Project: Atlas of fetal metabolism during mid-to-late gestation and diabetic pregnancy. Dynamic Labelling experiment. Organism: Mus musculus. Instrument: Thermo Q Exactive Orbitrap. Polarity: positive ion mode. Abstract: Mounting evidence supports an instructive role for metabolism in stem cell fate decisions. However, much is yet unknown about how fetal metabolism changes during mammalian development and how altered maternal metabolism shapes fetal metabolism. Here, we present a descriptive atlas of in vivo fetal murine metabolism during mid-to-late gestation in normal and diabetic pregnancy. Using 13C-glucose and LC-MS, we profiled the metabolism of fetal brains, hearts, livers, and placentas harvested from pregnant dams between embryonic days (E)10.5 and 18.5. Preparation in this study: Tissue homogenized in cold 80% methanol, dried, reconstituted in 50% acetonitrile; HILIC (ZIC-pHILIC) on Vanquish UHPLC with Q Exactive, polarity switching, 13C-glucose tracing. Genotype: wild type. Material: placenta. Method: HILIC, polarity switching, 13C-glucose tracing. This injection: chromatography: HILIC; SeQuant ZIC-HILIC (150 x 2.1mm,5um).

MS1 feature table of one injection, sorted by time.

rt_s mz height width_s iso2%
1172 250.044 3.1e3 30 -
1172 131.162 2.7e3 30 -
1175 317.933 4.2e3 43 -
1175 368.894 3.8e3 33 -
1175 185.153 3.8e3 273 -
1175 332.185 3.5e3 30 -
1175 213.184 3.3e3 37 -
1175 126.103 3.2e3 30 -
1175 259.964 3.2e3 23 -
1179 88.076 1.0e5 40 -
1179 156.990 4.3e3 73 -
1179 410.017 3.4e3 33 -
1182 312.899 9.5e3 291 -
1182 556.853 3.8e3 96 -
1182 129.091 3.7e3 49 -
1182 415.886 3.5e3 23 -
1185 438.840 2.1e4 372 -
1185 396.915 4.6e3 199 -
1185 206.089 4.4e3 117 -
1185 212.059 4.0e3 23 -
1185 147.113 3.8e3 53 -
1185 140.107 3.4e3 59 -
1185 212.139 3.2e3 23 -
1189 360.863 1.5e4 333 -
1189 212.114 6.4e3 202 -
1189 99.044 3.7e3 130 -
1192 400.882 1.2e4 328 -
1192 197.153 4.5e3 26 -
1192 594.806 4.2e3 43 -
1192 206.067 3.9e3 79 -
1192 161.050 2.7e3 26 -
1195 612.817 6.1e3 308 -
1195 322.904 4.2e3 63 -
1195 137.025 4.1e3 204 -
1195 354.918 3.8e3 83 -
1195 244.190 3.4e3 23 -
1195 137.071 3.4e3 79 -
1198 240.943 4.7e3 214 -
1198 129.957 4.0e3 26 -
1198 290.883 4.0e3 40 -
1198 200.938 3.3e3 36 -
1198 173.092 3.0e3 13 -
1202 124.097 3.5e3 40 -
1202 300.884 3.4e3 30 -
1202 516.831 3.2e3 26 -
1205 366.869 5.2e3 40 -
1205 244.945 5.0e3 204 -
1205 237.076 3.4e3 46 -
1205 299.258 3.4e3 17 -
1209 95.061 1.2e5 125 -
1209 220.182 5.6e3 329 -
1212 296.925 7.7e4 383 -
1212 476.837 4.4e3 36 -
1212 534.840 4.2e3 83 -
1212 183.138 3.4e3 43 -
1212 209.060 3.4e3 36 -
1212 203.107 3.1e3 53 -
1212 120.026 2.8e3 20 -
1215 297.925 9.4e3 328 -
1215 125.060 5.4e3 303 -
1215 344.887 4.6e3 49 -
1215 195.138 4.4e3 121 -
1215 126.055 4.0e3 83 -
1215 165.091 3.7e3 26 -
1215 376.837 3.4e3 27 -
1218 221.017 9.1e3 290 -
1218 212.064 4.6e3 66 -
1218 261.159 3.8e3 23 -
1218 369.023 3.2e3 26 -
1218 378.887 2.9e3 30 -
1218 234.923 2.8e3 82 -
1222 212.072 6.6e3 82 -
1222 83.086 4.2e3 13 -
1222 368.894 3.8e3 56 -
1222 136.087 3.8e3 83 -
1222 155.118 3.8e3 59 -
1222 227.139 3.6e3 43 -
1225 375.903 1.3e4 352 -
1225 79.024 1.0e4 194 -
1225 166.086 4.6e3 370 -
1225 153.066 4.0e3 135 -
1228 440.837 4.0e3 36 -
1228 100.087 2.9e3 20 -
1232 197.153 4.2e3 95 -
1232 258.966 3.3e3 40 -
1232 123.067 3.2e3 23 -
1235 234.089 6.6e3 53 -
1235 317.933 4.5e3 66 -
1238 375.936 2.1e4 300 -
1238 338.907 1.3e4 200 -
1238 352.937 5.1e3 281 -
1238 410.017 5.0e3 69 -
1238 215.016 4.6e3 142 -
1238 159.076 4.0e3 109 -
1238 259.964 3.8e3 53 -
1238 187.096 3.7e3 26 -
1238 313.933 3.4e3 63 -
1241 236.072 4.0e4 382 -
1241 280.983 8.6e3 288 -
1241 447.159 5.4e3 129 -
1241 498.847 4.3e3 43 -
1241 81.026 4.2e3 221 -
1241 212.130 4.0e3 26 -
1245 297.959 3.1e4 325 -
1245 394.889 6.3e3 227 -
1245 171.120 5.0e3 86 -
1245 154.122 4.8e3 375 -
1245 274.959 4.8e3 237 -
1245 275.923 4.2e3 39 -
1245 298.959 4.2e3 69 -
1245 373.944 4.0e3 39 -
1245 132.102 3.9e3 72 -
1245 173.092 3.8e3 158 -
1245 786.780 3.2e3 23 -
1245 172.169 3.1e3 16 -
1245 244.190 2.7e3 26 -
1248 120.024 9.1e4 239 -
1248 212.105 5.5e4 394 -
1248 351.937 4.6e4 280 -
1248 452.880 2.1e4 304 -
1248 494.848 1.4e4 244 -
1248 656.251 1.1e4 121 -
1248 376.899 9.8e3 329 -
1248 212.114 8.1e3 158 -
1248 585.989 7.1e3 281 -
1248 394.876 4.0e3 56 -
1248 163.039 3.7e3 39 -
1248 182.117 3.5e3 33 -
1248 129.127 3.3e3 36 -
1248 313.983 3.1e3 43 -
1251 194.098 8.4e3 267 -
1251 206.025 5.0e3 227 -
1251 240.170 4.0e3 52 -
1251 285.180 3.8e3 79 -
1255 690.794 1.0e4 281 -
1255 212.075 8.3e3 109 -
1255 234.133 5.2e3 462 -
1255 200.128 4.6e3 247 -
1255 461.137 4.6e3 155 -
1255 143.070 3.8e3 181 -
1258 212.103 4.5e4 36 -
1258 219.983 2.5e4 332 -
1261 112.076 7.7e3 56 -
1261 212.127 7.2e3 62 -
1261 171.102 4.3e3 56 -
1261 120.026 3.1e3 36 -
1264 462.145 6.1e3 224 -
1264 542.813 3.6e3 16 -
1268 144.043 8.0e3 284 -
1268 264.159 4.2e3 161 -
1268 126.055 4.1e3 43 -
1268 129.091 4.1e3 76 -
1268 367.910 3.7e3 56 -
1268 376.837 3.5e3 13 -
1271 88.076 9.7e4 66 -
1271 445.164 4.9e4 184 -
1271 218.948 4.8e4 390 -
1271 215.094 3.4e4 369 -
1271 338.894 1.3e4 254 -
1271 356.891 5.0e3 318 -
1271 237.076 4.1e3 49 -
1271 124.097 4.0e3 59 -
1271 140.107 3.8e3 49 -
1271 240.122 3.2e3 33 -
1274 212.086 6.9e4 230 -
1274 140.971 4.1e4 397 -
1274 278.915 8.2e3 296 -
1274 322.904 4.5e3 52 -
1274 89.071 4.4e3 407 -
1274 284.920 4.2e3 52 -
1274 100.979 4.2e3 112 -
1274 534.840 3.7e3 26 -
1274 129.957 2.9e3 23 -
1278 81.017 8.0e4 870 -
1278 178.956 1.1e4 261 -
1278 250.891 5.2e3 59 -
1278 240.943 4.9e3 118 -
1278 102.128 4.4e3 128 -
1278 366.869 4.1e3 20 -
1278 263.082 3.9e3 98 -
1278 165.091 3.6e3 30 -
1278 279.100 2.9e3 26 -
1281 374.902 8.8e4 355 -
1281 113.116 4.0e4 59 -
1281 216.066 1.4e4 284 -
1281 212.063 6.3e3 26 -
1281 322.878 5.5e3 72 -
1281 212.117 5.4e3 112 -
1281 198.079 5.1e3 247 -
1281 212.139 4.3e3 102 -
1281 372.032 3.9e3 75 -
1281 370.185 3.1e3 29 -
1284 200.950 1.0e4 254 -
1284 79.025 4.3e3 26 -
1284 493.864 3.8e3 36 -
1284 123.067 3.2e3 29 -
1284 298.914 3.1e3 30 -
1284 212.051 3.1e3 16 -
1284 169.072 2.8e3 16 -
1287 234.064 6.0e3 52 -
